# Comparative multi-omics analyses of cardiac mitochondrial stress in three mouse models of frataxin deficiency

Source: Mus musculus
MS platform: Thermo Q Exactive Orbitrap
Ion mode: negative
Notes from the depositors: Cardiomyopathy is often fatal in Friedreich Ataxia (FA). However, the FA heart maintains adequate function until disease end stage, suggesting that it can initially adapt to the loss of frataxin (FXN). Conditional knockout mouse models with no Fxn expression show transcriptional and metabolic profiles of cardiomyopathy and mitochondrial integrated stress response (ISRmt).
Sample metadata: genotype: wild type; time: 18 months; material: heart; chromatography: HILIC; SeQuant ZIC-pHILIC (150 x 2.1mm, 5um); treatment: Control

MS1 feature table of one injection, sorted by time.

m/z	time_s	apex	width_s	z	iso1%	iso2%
116.983	658	4.3e4	10	-	-	-
313.004	658	4.0e4	5	-	-	-
150.000	658	3.2e4	7	-	-	-
139.040	658	2.9e4	16	-	-	-
100.988	658	2.7e4	6	-	-	-
268.050	659	1.9e5	14	-	-	-
105.960	659	1.7e5	235	-	-	-
406.011	659	1.2e5	7	-	-	-
122.000	659	1.1e5	213	-	-	-
281.027	659	9.5e4	16	-	-	-
502.011	659	6.9e4	12	-	-	-
270.946	659	5.6e4	5	-	-	-
427.980	659	4.8e4	12	-	-	-
654.178	659	4.0e4	7	-	-	-
414.119	659	3.8e4	6	-	-	-
493.052	659	3.4e4	6	-	-	-
119.039	659	3.1e4	22	-	-	-
688.173	660	1.7e5	19	-	-	-
296.082	660	4.7e4	18	-	-	-
115.051	660	2.8e4	6	-	-	-
715.101	661	2.8e5	18	1	25	-
179.045	661	6.1e4	62	-	-	-
250.093	661	5.5e4	16	-	-	-
543.134	661	4.6e4	6	-	-	-
557.143	661	3.9e4	6	-	-	-
445.110	661	3.9e4	7	-	-	-
512.103	661	3.6e4	11	-	-	-
391.021	661	3.2e4	25	-	-	-
112.023	661	2.8e4	10	-	-	-
86.516	663	2.4e5	5	-	-	-
356.104	663	1.6e5	16	1	16	-
141.019	663	6.9e4	13	-	-	-
77.128	663	5.0e4	7	-	-	-
546.065	663	4.1e4	16	-	-	-
171.139	663	3.7e4	30	-	-	-
78.957	664	1.8e5	5	-	-	-
94.981	664	1.1e5	32	-	-	-
117.056	664	8.9e4	124	-	-	-
263.035	664	7.2e4	49	-	-	-
257.176	664	6.7e4	62	-	-	-
155.035	664	4.8e4	19	-	-	-
168.989	664	3.6e4	25	-	-	-
275.088	664	2.9e4	7	-	-	-
78.958	665	2.7e5	6	-	-	-
130.062	665	2.0e5	6	-	-	-
122.025	665	2.0e5	8	-	-	-
753.085	665	1.5e5	13	1	31	-
345.881	665	1.4e5	7	-	-	-
382.033	665	6.9e4	22	-	-	-
203.023	665	5.9e4	11	-	-	-
204.034	665	4.4e4	11	-	-	-
707.151	665	3.2e4	7	-	-	-
163.040	665	3.1e4	20	-	-	-
445.981	666	1.9e5	13	-	-	-
155.046	666	1.1e5	62	-	-	-
157.087	666	7.9e4	452	-	-	-
233.155	666	7.0e4	32	-	-	-
151.051	666	5.4e4	55	-	-	-
368.038	666	4.7e4	15	-	-	-
553.128	666	4.4e4	12	-	-	-
180.030	666	4.0e4	12	-	-	-
109.029	666	3.8e4	12	-	-	-
301.043	666	3.6e4	8	-	-	-
556.093	667	2.4e5	14	1	21	-
401.130	667	1.1e5	19	-	-	-
77.128	667	9.1e4	7	-	-	-
154.087	667	9.0e4	451	-	-	-
301.034	667	7.1e4	12	-	-	-
409.051	667	7.1e4	8	-	-	-
526.083	667	4.8e4	8	-	-	-
149.061	667	3.3e4	12	-	-	-
78.958	669	3.2e5	11	-	-	-
77.015	669	2.1e5	7	-	-	-
444.033	669	1.8e5	17	-	-	-
420.549	669	1.3e5	14	-	-	-
542.114	669	1.2e5	13	1	18	-
502.039	669	1.1e5	8	-	-	-
96.967	669	7.1e4	6	-	-	-
689.175	669	6.4e4	19	-	-	-
443.039	669	5.2e4	13	-	-	-
418.560	669	5.2e4	14	-	-	-
495.044	669	4.9e4	11	-	-	-
173.283	669	3.3e4	7	-	-	-
876.186	670	1.9e5	11	1	39	-
341.109	670	1.9e5	19	-	-	-
218.035	670	8.9e4	11	-	-	-
980.186	670	5.4e4	9	-	-	-
508.072	670	5.1e4	13	-	-	-
332.045	670	4.2e4	15	-	-	-
486.043	670	4.0e4	8	-	-	-
135.020	670	3.5e4	12	-	-	-
418.093	671	5.3e4	13	-	-	-
249.055	671	4.8e4	9	-	-	-
446.982	671	4.6e4	12	-	-	-
172.025	671	3.7e4	23	-	-	-
220.033	671	3.0e4	6	-	-	-
205.072	672	6.6e4	17	-	-	-
228.064	672	4.5e4	11	-	-	-
122.025	673	1.7e5	11	-	-	-
307.067	673	1.5e5	10	-	-	-
127.004	673	7.9e4	23	-	-	-
122.985	673	4.7e4	8	-	-	-
671.157	675	2.3e5	12	1	30	-
168.005	675	7.9e4	8	-	-	-
152.035	675	6.1e4	56	-	-	-
217.003	675	3.7e4	16	-	-	-
116.972	675	3.0e4	8	-	-	-
349.044	675	2.7e4	5	-	-	-
242.067	675	2.7e4	8	-	-	-
72.574	676	9.4e4	10	-	-	-
361.067	676	7.8e4	26	-	-	-
593.144	676	7.3e4	17	-	-	-
285.022	676	5.8e4	11	-	-	-
166.054	676	5.8e4	16	-	-	-
836.205	676	5.5e4	7	-	-	-
72.573	676	3.9e4	11	-	-	-
215.023	676	3.6e4	6	-	-	-
231.051	676	3.0e4	12	-	-	-
205.035	676	2.7e4	18	-	-	-
114.936	677	1.4e5	144	-	-	-
243.098	677	1.2e5	11	-	-	-
106.005	677	1.0e5	212	-	-	-
489.143	677	8.2e4	10	-	-	-
297.076	677	5.9e4	8	-	-	-
154.028	677	3.8e4	7	-	-	-
362.050	677	3.3e4	18	-	-	-
301.966	677	3.1e4	11	-	-	-
462.059	677	2.9e4	6	-	-	-
129.092	677	2.9e4	26	-	-	-
149.010	677	2.8e4	11	-	-	-
109.001	677	2.7e4	18	-	-	-
185.046	677	2.6e4	11	-	-	-
250.145	677	2.5e4	12	-	-	-
423.030	678	1.9e5	20	-	-	-
675.121	678	1.6e5	16	1	28	-
278.034	678	1.2e5	13	-	-	-
99.006	678	1.2e5	27	-	-	-
960.223	678	7.0e4	7	1	53	-
796.227	678	4.2e4	10	-	-	-
337.083	678	4.0e4	18	-	-	-
548.096	678	3.4e4	6	-	-	-
134.895	678	3.3e4	11	-	-	-
322.091	678	3.2e4	10	-	-	-
122.033	678	3.1e4	31	-	-	-
517.164	678	2.6e4	13	-	-	-
182.009	678	2.5e4	11	-	-	-
498.104	679	2.4e5	11	1	18	-
297.022	679	1.9e5	12	-	-	-
268.086	679	1.5e5	10	-	-	-
306.053	679	1.1e5	13	-	-	-
636.146	679	1.1e5	10	-	-	-
305.937	679	9.1e4	6	-	-	-
982.206	679	7.0e4	8	-	-	-
516.117	679	5.5e4	13	-	-	-
403.060	679	5.0e4	13	-	-	-
125.900	679	4.9e4	14	-	-	-
241.012	679	4.0e4	10	-	-	-
89.022	679	3.9e4	8	-	-	-
330.054	679	3.0e4	16	-	-	-
148.040	679	2.5e4	6	-	-	-
226.996	679	2.5e4	11	-	-	-
338.066	681	1.8e5	24	-	-	-
76.521	681	1.3e5	12	-	-	-
123.902	681	1.1e5	18	-	-	-
288.066	681	9.2e4	17	-	-	-
299.025	681	8.7e4	8	1	33	-
116.935	681	6.6e4	25	-	-	-
194.906	681	5.7e4	14	-	-	-
89.027	681	4.0e4	16	-	-	-
177.032	681	3.8e4	12	-	-	-
203.056	681	3.8e4	11	-	-	-
164.994	681	3.4e4	14	-	-	-
163.015	681	3.0e4	6	-	-	-
281.249	681	2.5e4	13	-	-	-
272.089	682	2.8e5	13	1	11	-
631.177	682	2.4e5	8	1	27	-
302.045	682	6.4e4	17	-	-	-
331.072	682	5.8e4	25	-	-	-
294.993	682	5.3e4	12	-	-	-
143.046	682	5.2e4	12	-	-	-
254.078	682	3.9e4	12	-	-	-
588.111	682	3.7e4	8	-	-	-
344.033	682	3.1e4	13	-	-	-
920.244	682	3.0e4	6	-	-	-
304.061	683	2.1e5	14	-	-	-
559.139	683	1.3e5	7	1	23	-
657.124	683	7.9e4	10	-	-	-
377.002	683	5.9e4	8	-	-	-
406.002	683	5.0e4	11	-	-	-
150.001	683	4.6e4	12	-	-	-
199.170	683	4.5e4	58	-	-	-
983.206	683	3.9e4	7	-	-	-
637.140	683	3.7e4	7	-	-	-
942.225	683	3.3e4	7	-	-	-
182.046	683	3.1e4	12	-	-	-
313.004	683	3.0e4	12	-	-	-
291.028	683	2.6e4	14	-	-	-
134.025	683	2.5e4	7	-	-	-
118.005	683	2.4e4	14	-	-	-
267.066	684	2.6e5	18	-	-	-
356.059	684	2.3e5	13	-	-	-
306.091	684	1.7e5	13	1	19	-
281.027	684	9.8e4	10	-	-	-
188.056	684	7.3e4	6	-	-	-
354.061	684	6.1e4	14	-	-	-
404.054	684	4.9e4	18	-	-	-
157.025	684	3.8e4	19	-	-	-
372.971	684	3.4e4	10	-	-	-
166.014	684	2.9e4	6	-	-	-
558.065	684	2.8e4	7	-	-	-
471.071	685	1.1e5	5	-	-	-
126.003	685	1.1e5	5	-	-	-
309.039	685	7.1e4	11	-	-	-
453.073	685	6.6e4	6	-	-	-
123.009	685	5.6e4	125	-	-	-
359.051	685	4.5e4	5	-	-	-
434.088	685	4.1e4	5	-	-	-
202.026	685	4.0e4	18	-	-	-
138.981	685	3.6e4	13	-	-	-
227.067	685	3.6e4	18	-	-	-
697.103	685	3.1e4	12	-	-	-
475.112	687	2.5e5	12	1	22	-
321.087	687	2.4e5	19	-	-	-
122.025	687	1.8e5	7	-	-	-
253.058	687	1.6e5	8	-	-	-
306.041	687	1.3e5	30	-	-	-
112.015	687	5.5e4	9	-	-	-
320.056	687	5.2e4	12	-	-	-
247.094	687	4.9e4	8	-	-	-
250.020	687	4.8e4	13	-	-	-
326.073	687	4.3e4	11	-	-	-
516.095	687	3.1e4	7	-	-	-
493.109	688	2.3e5	15	1	24	-
497.094	688	1.4e5	11	-	-	-
146.066	688	1.4e5	5	-	-	-
280.103	688	5.8e4	11	-	-	-
151.999	688	5.7e4	17	-	-	-
453.136	688	5.6e4	6	-	-	-
502.011	688	4.8e4	4	-	-	-
131.071	688	4.6e4	52	-	-	-
128.073	688	3.8e4	5	-	-	-
146.057	689	2.4e5	12	-	-	-
146.060	689	1.8e5	11	-	-	-
304.079	689	1.2e5	12	-	-	-
183.971	689	1.1e5	7	-	-	-
329.112	689	7.1e4	14	-	-	-
343.091	689	6.5e4	8	-	-	-
388.100	689	5.9e4	9	-	-	-
211.001	689	5.7e4	17	-	-	-
201.981	689	5.7e4	13	-	-	-
276.072	689	4.3e4	12	-	-	-
124.010	689	2.6e4	7	-	-	-
79.957	689	2.5e4	6	-	-	-
228.049	690	3.4e5	14	1	6	-
515.091	690	1.8e5	14	-	-	-
74.025	690	1.2e5	35	-	-	-
145.618	690	1.1e5	8	-	-	-
335.055	690	9.1e4	7	-	-	-
146.474	690	9.0e4	7	-	-	-
87.045	690	7.9e4	12	-	-	-
329.062	690	7.3e4	17	-	-	-
228.036	690	6.8e4	15	-	-	-
664.117	690	5.8e4	8	-	-	-
486.092	690	5.8e4	11	-	-	-
141.056	690	4.5e4	44	-	-	-
334.071	690	2.9e4	11	-	-	-
331.055	691	1.7e5	11	-	-	-
413.081	691	1.5e5	11	-	-	-
245.971	691	1.3e5	15	-	-	-
317.057	691	1.2e5	12	-	-	-
134.000	691	1.1e5	144	-	-	-
293.043	691	1.1e5	15	-	-	-
206.013	691	9.2e4	8	-	-	-
158.082	691	7.8e4	450	-	-	-
71.014	691	7.6e4	15	-	-	-
100.040	691	6.7e4	14	-	-	-
172.062	691	5.8e4	33	-	-	-
337.052	691	5.8e4	8	-	-	-
327.997	691	5.7e4	7	-	-	-
156.998	691	5.7e4	35	-	-	-
359.045	691	5.7e4	8	-	-	-
366.043	691	2.7e4	11	-	-	-
650.215	692	2.1e5	11	1	28	-
357.134	692	1.4e5	12	-	-	-
308.099	692	8.8e4	7	-	-	-
156.067	692	8.7e4	98	-	-	-
138.031	692	5.6e4	38	-	-	-
197.028	692	5.1e4	6	-	-	-
108.046	692	4.7e4	8	-	-	-
131.054	692	3.7e4	38	-	-	-
416.141	694	2.5e5	8	1	20	-
160.025	694	1.1e5	18	-	-	-
173.045	694	9.8e4	23	-	-	-
152.002	694	8.8e4	8	-	-	-
232.083	694	7.0e4	8	-	-	-
166.018	694	6.9e4	6	-	-	-
464.110	694	5.5e4	7	-	-	-
365.063	694	5.4e4	6	-	-	-
185.057	694	4.4e4	7	-	-	-
129.033	694	4.3e4	7	-	-	-
227.202	694	3.8e4	37	-	-	-
503.113	695	2.0e5	14	1	19	-
682.128	695	1.1e5	12	-	-	-
353.037	695	6.1e4	6	-	-	-
83.014	695	4.2e4	28	-	-	-
138.971	695	3.4e4	13	-	-	-
320.011	696	1.1e5	18	-	-	-
204.034	696	8.8e4	8	-	-	-
140.072	696	6.9e4	32	-	-	-
484.116	696	6.8e4	9	-	-	-
269.088	696	6.3e4	12	-	-	-
239.140	696	4.9e4	57	-	-	-
112.015	696	4.4e4	14	-	-	-
302.099	696	4.0e4	9	-	-	-
345.214	696	3.5e4	8	-	-	-
217.083	696	3.1e4	8	-	-	-
95.976	696	2.8e4	13	-	-	-
124.052	696	2.5e4	6	-	-	-
302.055	697	1.7e5	10	-	-	-
258.038	697	1.5e5	9	-	-	-
191.056	697	1.3e5	34	-	-	-
634.153	697	1.2e5	8	-	-	-
280.020	697	6.7e4	6	-	-	-
294.993	697	6.3e4	25	-	-	-
220.029	697	6.0e4	13	-	-	-
337.078	697	3.9e4	12	-	-	-
79.957	697	3.5e4	6	-	-	-
113.061	697	3.1e4	11	-	-	-
810.072	697	3.0e4	6	-	-	-
204.004	697	2.7e4	5	-	-	-
301.065	698	3.1e5	7	-	-	-
160.061	698	2.8e5	11	-	-	-
122.025	698	1.8e5	34	-	-	-
788.089	698	1.8e5	13	1	28	-
278.034	698	8.8e4	12	-	-	-
557.080	698	7.4e4	15	-	-	-
122.976	698	5.7e4	40	-	-	-
656.135	698	4.1e4	6	-	-	-
626.604	698	3.9e4	7	-	-	-
320.056	698	3.3e4	23	-	-	-
202.036	698	3.2e4	9	-	-	-
178.051	698	2.6e4	9	-	-	-
100.988	698	2.5e4	12	-	-	-
287.038	700	1.0e5	13	-	-	-
323.047	700	9.1e4	5	-	-	-
402.125	700	5.6e4	7	-	-	-
372.971	700	5.1e4	25	-	-	-
559.139	700	4.5e4	10	-	-	-
290.994	700	4.3e4	9	-	-	-
179.997	700	3.1e4	37	-	-	-
251.052	701	2.3e5	24	-	-	-
132.024	701	2.1e5	12	-	-	-
487.100	701	1.8e5	10	-	-	-
132.023	701	9.2e4	15	-	-	-
305.996	701	5.8e4	16	-	-	-
501.076	701	5.3e4	11	-	-	-
297.076	701	4.4e4	13	-	-	-
461.096	701	3.7e4	7	-	-	-
168.005	701	3.7e4	27	-	-	-
428.026	701	3.6e4	7	-	-	-
180.030	701	2.8e4	27	-	-	-
185.045	701	2.8e4	22	-	-	-
132.072	702	8.6e4	5	-	-	-
231.955	702	3.8e4	10	-	-	-
132.040	702	3.3e4	12	-	-	-
218.067	703	3.3e5	12	1	10	-
214.033	703	1.3e5	14	-	-	-
620.137	703	1.2e5	9	-	-	-
479.093	703	7.8e4	12	-	-	-
599.093	703	5.8e4	7	-	-	-
309.032	703	5.4e4	9	-	-	-
343.118	703	4.6e4	11	-	-	-
442.069	703	4.5e4	7	-	-	-
170.082	703	4.2e4	29	-	-	-
150.001	703	3.7e4	9	-	-	-
145.087	703	2.8e4	6	-	-	-
150.056	703	2.6e4	14	-	-	-
174.947	703	2.5e4	25	-	-	-
326.083	703	2.5e4	11	-	-	-
421.024	705	7.8e4	9	-	-	-
344.917	705	7.2e4	12	-	-	-
265.068	705	6.7e4	9	-	-	-
279.027	705	4.4e4	10	-	-	-
460.025	705	4.3e4	9	-	-	-
168.030	705	4.1e4	15	-	-	-
232.028	705	3.9e4	10	-	-	-
303.023	705	3.8e4	6	-	-	-
171.139	705	3.7e4	25	-	-	-
230.007	705	3.5e4	9	-	-	-
100.988	705	3.3e4	15	-	-	-
342.911	706	1.7e5	9	-	-	-
418.069	706	1.4e5	12	1	18	-
285.979	706	1.0e5	10	-	-	-
326.907	706	8.0e4	11	-	-	-
259.057	706	7.6e4	10	-	-	-
399.979	706	6.7e4	6	-	-	-
322.000	706	6.2e4	9	-	-	-
360.922	706	4.7e4	6	-	-	-
122.033	706	3.5e4	45	-	-	-
314.065	706	3.2e4	5	-	-	-
